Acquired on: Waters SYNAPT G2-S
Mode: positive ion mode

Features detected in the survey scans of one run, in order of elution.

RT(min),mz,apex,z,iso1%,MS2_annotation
0.32,280.097,7.7e2,-,-,
0.47,98.976,8.1e2,-,-,
0.71,280.097,6.7e2,-,-,
0.84,98.976,1.2e3,-,-,
1.04,428.037,1.0e3,-,-,
1.16,280.097,5.8e2,-,-,
1.26,165.005,6.6e2,-,-,
1.63,280.099,6.8e2,-,-,
1.90,280.097,7.2e2,-,-,
2.24,124.025,5.9e2,-,-,
2.29,280.097,6.8e2,-,-,
2.50,256.964,5.7e2,-,-,
2.85,280.098,5.9e2,1,20,
3.08,194.118,6.6e2,-,-,
3.43,256.965,6.5e2,-,-,
3.60,280.097,5.7e2,-,-,
3.76,256.965,5.9e2,-,-,
3.98,124.025,6.2e2,-,-,
4.11,778.100,8.3e2,-,-,
4.13,767.113,4.9e3,2,57,
4.13,428.037,6.3e2,-,-,
4.14,768.615,5.9e2,-,-,
4.14,194.119,6.0e2,-,-,
4.14,768.114,2.0e3,-,-,
4.14,786.087,7.4e2,2,50,
4.15,778.105,8.4e2,-,-,
4.15,124.025,7.0e2,-,-,
4.18,786.091,6.2e2,1,20,
4.25,768.121,8.3e2,-,-,
4.45,767.118,1.4e3,-,-,
4.52,428.036,8.1e2,-,-,
4.58,419.585,7.1e2,-,-,
4.59,428.034,5.8e2,1,19,
4.65,768.114,5.8e2,-,-,
4.66,767.108,7.0e2,-,-,
4.67,256.965,5.9e2,-,-,
4.71,767.119,6.1e2,-,-,
4.73,419.589,5.8e2,-,-,
4.95,124.025,6.8e2,-,-,
4.95,256.965,5.7e2,-,-,
5.19,98.976,3.6e3,-,-,
5.19,194.118,6.9e2,-,-,
5.38,280.097,6.0e2,-,-,
5.39,256.965,7.7e2,-,-,
5.43,418.578,6.1e2,-,-,
5.50,194.118,5.7e2,-,-,
5.56,124.024,6.0e2,-,-,
5.60,820.527,8.4e2,-,-,
5.62,820.024,1.3e3,1,35,
5.70,256.964,5.7e2,-,-,
6.00,194.118,7.0e2,-,-,
6.01,280.098,6.0e2,-,-,
6.24,194.119,5.8e2,-,-,
6.30,280.097,6.6e2,-,-,
6.35,194.118,5.7e2,-,-,
6.45,371.226,5.7e2,-,-,
6.52,140.002,6.2e2,-,-,
6.58,852.174,8.9e2,1,72,
6.58,280.097,8.7e2,-,-,
6.59,124.025,6.0e2,-,-,
6.60,275.049,9.4e2,-,-,
6.60,768.122,5.9e2,1,21,
6.60,426.594,1.9e3,2,31,
6.63,384.565,1.1e3,-,-,
6.64,852.179,1.1e3,-,-,
6.64,428.036,9.0e2,-,-,
6.70,852.182,7.0e2,-,-,
6.85,280.097,7.2e2,-,-,
6.91,476.306,6.7e2,1,21,
6.96,124.024,5.9e2,-,-,
7.02,194.117,5.8e2,-,-,
7.08,140.002,6.7e2,-,-,
7.09,520.333,6.1e2,-,-,
7.15,194.118,5.8e2,-,-,
7.18,564.357,5.7e2,-,-,
7.25,866.132,1.6e3,-,-,
7.25,330.058,1.1e3,-,-,
7.25,495.126,1.0e3,1,34,
7.25,433.632,5.9e2,-,-,
7.31,866.196,9.2e5,1,33,
7.31,433.601,2.0e5,2,32,
7.31,384.565,1.4e5,2,25,
7.31,428.037,1.0e5,1,11,
7.31,359.200,1.0e5,1,17,
7.31,768.122,9.6e4,1,23,
7.31,508.003,3.0e4,1,6,
7.31,257.132,2.7e4,1,13,
7.31,261.127,2.2e4,1,12,
7.31,99.081,1.9e4,1,8,
7.31,136.062,1.2e4,-,-,
7.31,159.059,1.2e4,1,10,
7.31,452.575,1.0e4,2,33,
7.31,341.094,1.0e4,1,15,
7.31,410.026,9.8e3,1,13,
7.31,885.169,6.2e3,2,70,
7.31,439.167,6.1e3,1,22,
7.31,71.086,4.8e3,1,5,
7.31,592.060,4.5e3,1,19,
7.31,457.177,4.4e3,1,21,
7.31,424.596,3.7e3,2,40,
7.31,375.559,3.7e3,2,39,
7.31,509.005,3.0e3,1,33,
7.31,731.141,1.5e3,1,25,
7.31,867.146,1.5e3,-,-,
7.31,691.094,1.3e3,-,-,
7.31,176.111,1.2e3,-,-,
7.31,877.180,1.2e3,2,88,
7.31,243.116,1.1e3,-,-,
7.31,633.071,6.6e2,-,-,
7.34,888.177,2.3e4,1,32,
7.34,848.185,1.6e4,1,27,
7.34,461.149,3.9e3,1,22,
7.34,866.243,1.3e3,-,-,
7.34,330.061,1.3e3,-,-,
7.34,749.151,1.2e3,-,-,
7.37,444.590,3.2e3,2,32,
7.37,479.159,2.8e3,1,23,
7.37,750.111,2.3e3,-,-,
7.37,896.158,1.6e3,2,74,
7.37,908.203,1.0e3,-,-,
7.41,866.151,8.4e2,-,-,
7.41,864.181,7.9e2,1,44,
7.44,907.152,9.7e2,-,-,
7.49,904.146,2.6e3,1,37,
7.49,445.085,7.1e2,2,86,
7.53,463.565,9.8e2,2,35,
7.53,455.582,7.9e2,-,-,
7.53,891.183,7.4e2,-,-,
7.54,910.159,1.5e3,1,29,
7.56,885.673,8.8e2,-,-,
7.56,905.139,5.7e2,-,-,
7.57,911.158,6.6e2,-,-,
7.57,509.003,5.9e2,-,-,
7.57,849.180,5.8e2,-,-,
7.57,471.548,7.2e2,-,-,
7.58,869.207,1.0e3,-,-,
7.71,787.232,2.0e3,1,33,
7.73,226.180,8.0e2,-,-,
7.73,348.071,1.0e3,-,-,
7.74,393.617,1.7e3,2,25,
7.74,344.581,1.7e3,-,-,
7.74,688.156,1.4e3,1,39,
7.74,808.206,6.9e2,1,32,
7.74,786.229,5.2e3,-,-,
7.74,266.173,1.2e3,-,-,
7.74,769.115,7.0e2,-,-,
7.74,808.213,6.5e2,1,34,
7.74,537.144,6.5e2,-,-,
7.77,261.127,9.6e2,-,-,
7.80,651.174,6.5e2,-,-,
7.81,868.199,8.5e2,-,-,
7.82,910.159,8.5e2,-,-,
7.84,688.161,6.4e2,-,-,
7.85,182.191,6.0e3,1,17,
7.88,964.268,2.9e3,1,33,
7.88,526.111,1.1e3,1,31,
7.88,483.638,8.1e2,2,54,
7.89,210.185,7.2e2,-,-,
7.90,482.638,4.4e3,2,51,
7.90,965.278,1.2e3,1,36,
7.90,501.610,7.1e2,-,-,
7.96,964.271,1.2e3,-,-,
7.98,393.617,6.2e2,-,-,
8.01,786.224,6.6e2,-,-,
8.03,183.194,6.6e2,-,-,
8.05,184.170,1.1e3,-,-,
8.05,309.215,8.8e2,1,23,
8.12,359.104,1.8e3,-,-,
8.12,768.123,7.7e2,-,-,
8.12,447.618,6.8e2,-,-,
8.13,480.160,2.0e3,-,-,
8.13,495.128,1.8e3,-,-,
8.13,501.140,1.3e3,-,-,
8.14,457.177,2.7e4,1,17,
8.14,479.159,1.0e4,1,19,
8.14,359.200,7.6e3,1,22,
8.14,482.637,1.5e3,-,-,
8.14,964.266,7.9e2,1,62,
8.14,261.127,1.3e3,-,-,
8.14,515.229,6.6e2,-,-,
8.14,894.226,6.3e2,1,34,
8.22,625.318,8.2e2,-,-,
8.23,964.265,8.7e2,-,-,
8.27,367.209,6.5e2,-,-,
8.28,768.129,7.4e2,-,-,
8.36,210.185,6.5e2,-,-,
8.37,439.166,7.3e3,1,21,
8.37,483.130,2.2e3,1,29,
8.37,499.103,1.6e3,-,-,
8.37,323.083,8.7e2,-,-,
8.37,461.148,8.4e3,1,21,
8.37,341.093,3.9e3,1,15,
8.38,477.121,1.1e3,-,-,
8.38,652.682,6.0e2,-,-,
8.48,768.118,6.9e2,-,-,
8.52,768.122,9.1e2,-,-,
8.55,236.167,7.6e2,-,-,
8.72,483.131,7.0e2,-,-,
8.83,768.121,5.8e2,-,-,
8.84,384.565,6.9e2,-,-,
8.85,140.002,5.7e2,-,-,
8.86,922.255,6.9e2,-,-,
8.97,212.201,1.9e3,-,-,
8.99,337.247,1.4e3,-,-,
9.07,395.240,8.0e2,-,-,
9.12,385.238,6.7e2,-,-,
9.14,399.193,1.9e3,-,-,
9.29,768.125,7.6e2,-,-,
9.34,577.231,8.5e2,-,-,
9.34,615.186,6.5e2,-,-,
9.36,599.213,1.0e3,-,-,
9.38,280.097,8.5e2,-,-,
9.51,489.665,6.9e2,-,-,
9.52,384.564,7.1e2,-,-,
9.53,475.648,1.3e3,-,-,
9.55,950.287,9.0e2,1,69,
9.55,385.238,6.6e2,-,-,
9.56,866.196,5.9e2,-,-,
9.57,399.193,8.3e2,-,-,
9.63,768.122,8.1e2,-,-,
9.63,384.567,6.2e2,-,-,
9.65,489.664,6.4e2,-,-,
9.70,345.275,1.6e3,-,-,
9.70,367.257,1.4e3,-,-,
9.71,226.217,7.7e2,-,-,
9.71,978.319,6.5e2,-,-,
9.77,384.564,6.8e2,-,-,
9.82,381.251,9.4e3,1,20,
9.83,240.233,3.2e4,1,15,
9.83,365.278,2.0e4,1,22,
9.83,343.296,1.2e4,1,20,C19H39N2O3+
9.83,707.565,2.7e3,1,43,
9.88,383.249,8.1e2,-,-,
9.92,950.294,6.5e2,-,-,
9.93,301.285,8.0e3,1,21,
10.03,383.253,7.2e2,-,-,
10.03,768.124,8.8e2,-,-,
10.06,979.326,7.5e2,-,-,
10.20,1000.302,1.6e3,1,54,
10.20,369.257,7.7e2,-,-,
10.20,1022.276,6.0e2,-,-,
10.20,136.062,5.9e2,-,-,
10.21,978.320,1.3e4,1,38,C35H63N7O17P3S+
10.21,489.664,1.2e4,2,43,
10.21,768.121,2.7e3,-,-,
10.21,1000.294,1.2e3,1,72,
10.21,280.097,9.2e2,-,-,
10.22,384.565,3.4e3,-,-,
10.22,471.325,8.3e2,-,-,
10.23,428.037,2.6e3,-,-,
10.23,508.636,1.2e3,-,-,
10.24,385.066,1.1e3,2,40,
10.24,508.003,8.4e2,-,-,
10.24,1022.285,6.9e2,1,43,
10.24,769.126,7.9e2,-,-,
10.24,211.206,7.1e2,-,-,
10.26,385.069,7.6e2,-,-,
10.28,508.642,8.0e2,2,48,
10.31,1000.308,6.7e2,-,-,
10.31,980.331,7.5e2,-,-,
10.31,383.250,5.8e2,-,-,
10.38,285.290,1.2e3,-,-,
10.38,302.288,9.1e2,-,-,
10.38,1004.335,7.0e2,-,-,
10.41,230.248,9.1e2,-,-,
10.42,502.671,9.4e2,-,-,
10.42,517.697,6.1e2,-,-,
10.42,344.301,5.7e2,-,-,
10.46,382.257,6.8e2,-,-,
10.51,980.309,7.6e2,-,-,
10.55,768.122,1.5e3,-,-,
10.56,502.670,6.4e2,-,-,
10.61,383.269,7.6e2,1,26,
10.61,311.127,1.1e3,1,20,
10.64,516.179,6.6e2,-,-,
10.65,978.320,2.3e3,-,-,
10.66,490.664,9.0e2,-,-,
10.66,385.064,5.7e2,-,-,
10.66,381.252,8.7e2,-,-,
10.67,285.290,6.8e2,-,-,
10.67,1031.353,6.5e2,-,-,
10.67,515.679,1.2e3,-,-,
10.69,1030.352,1.3e3,-,-,
10.73,394.312,2.0e3,1,16,
10.74,268.264,8.4e3,1,21,
10.74,393.309,8.1e3,-,-,
10.74,371.327,5.3e3,1,31,
10.74,409.283,4.8e3,-,-,
10.76,428.034,8.4e2,1,21,
10.76,410.286,1.3e3,1,20,
10.78,228.269,7.4e2,-,-,
10.78,1030.355,7.3e2,-,-,
10.80,979.331,7.1e2,-,-,
10.80,410.286,1.0e3,-,-,
10.80,515.680,7.7e2,-,-,
10.80,768.133,6.6e2,-,-,
10.80,605.547,5.9e2,-,-,
10.85,280.095,7.6e2,-,-,
10.85,329.317,5.0e3,1,20,
10.85,288.253,6.1e2,1,30,
10.85,310.235,6.0e2,-,-,
10.95,978.320,1.9e3,-,-,
10.96,1006.357,7.3e2,-,-,
10.99,515.678,7.9e2,2,55,
10.99,285.290,5.8e2,-,-,
10.99,244.227,8.1e2,1,28,
11.00,490.165,9.1e2,-,-,
11.00,385.068,6.2e2,-,-,
11.00,504.180,1.0e3,-,-,
11.02,503.678,2.1e3,-,-,
11.02,280.097,1.1e3,-,-,
11.03,1006.351,1.8e3,1,42,
11.09,229.086,5.2e3,-,-,C14H13O3+
11.09,503.679,2.4e3,2,48,
11.09,284.331,6.2e2,-,-,
11.09,515.680,7.0e2,1,43,
11.10,151.039,9.2e2,-,-,
11.11,978.307,5.8e2,-,-,
11.12,230.089,8.7e2,1,22,
11.13,354.285,8.0e2,-,-,
11.15,381.252,6.6e2,-,-,
11.15,355.152,5.7e2,-,-,
11.17,337.105,6.3e2,-,-,
11.18,288.253,5.8e2,-,-,
11.19,372.330,6.4e2,-,-,
11.20,410.287,6.2e2,-,-,
11.20,269.267,8.9e2,-,-,
11.22,385.065,5.7e2,-,-,
11.25,490.164,6.7e2,1,39,
11.35,978.321,1.0e3,-,-,
11.41,399.179,6.7e2,-,-,
11.42,381.250,6.0e2,-,-,
11.44,297.240,7.5e2,-,-,
11.46,301.285,5.8e2,-,-,
11.50,510.687,2.5e3,-,-,
11.50,428.036,9.3e2,-,-,
11.50,445.223,6.7e2,-,-,
11.51,768.115,1.2e3,-,-,
11.51,244.227,6.2e2,-,-,
11.51,467.206,5.7e2,-,-,
11.54,1020.366,1.8e3,-,-,
11.54,569.302,1.8e3,-,-,
11.54,161.061,9.4e2,-,-,
11.56,511.188,1.3e3,-,-,
11.56,258.279,9.7e2,-,-,
11.57,230.090,7.7e2,-,-,
11.58,151.039,8.0e2,-,-,
11.60,341.266,1.3e3,-,-,
11.60,319.284,1.3e3,-,-,
11.60,479.276,1.2e3,1,27,
11.60,1020.369,1.8e3,-,-,
11.60,421.223,8.3e2,-,-,
11.60,515.347,7.1e2,-,-,
11.60,511.691,6.2e2,-,-,
11.60,459.179,1.6e3,-,-,
11.61,443.205,9.0e2,1,36,
11.62,297.241,7.1e2,-,-,
11.62,304.299,8.0e2,-,-,
11.64,304.300,1.2e3,-,-,
11.64,1021.369,8.6e2,-,-,
11.64,151.097,6.9e2,-,-,
11.64,354.285,7.1e2,1,27,
11.66,329.251,9.1e2,-,-,
11.67,365.277,8.0e2,-,-,
11.67,89.060,6.0e2,-,-,
11.70,524.305,8.0e2,-,-,
11.71,363.311,3.2e3,-,-,
11.71,523.302,2.0e3,-,-,
11.71,385.293,1.8e3,-,-,
11.71,503.206,1.7e3,1,27,
11.71,489.663,6.2e2,-,-,
11.72,365.278,9.5e2,-,-,
11.72,487.232,9.7e2,1,30,
11.72,503.680,5.7e2,-,-,
11.73,364.314,1.0e3,-,-,
11.74,429.317,6.4e2,-,-,
11.75,489.661,6.3e2,-,-,
11.75,437.313,5.8e2,-,-,
11.79,429.319,2.1e3,-,-,
11.79,567.328,1.7e3,1,46,
11.79,551.292,1.6e3,1,44,
11.79,424.363,1.4e3,1,20,
11.79,304.300,6.6e2,-,-,
11.79,268.262,6.3e2,-,-,
11.79,547.231,9.4e2,1,31,
11.80,407.337,2.4e3,-,-,
11.80,1021.367,6.2e2,-,-,
11.80,531.257,1.2e3,-,-,
11.80,421.340,1.0e3,-,-,
11.82,790.557,6.3e2,1,36,
11.82,479.282,6.1e2,-,-,
11.83,611.352,7.3e2,-,-,
11.83,268.264,6.1e2,-,-,
11.84,296.295,5.8e2,-,-,
11.84,575.283,1.8e3,-,-,
11.84,510.686,1.5e3,-,-,
11.85,468.390,2.1e3,-,-,
11.85,489.319,5.7e2,1,25,
11.85,611.356,7.6e2,1,43,
11.85,591.258,6.7e2,-,-,
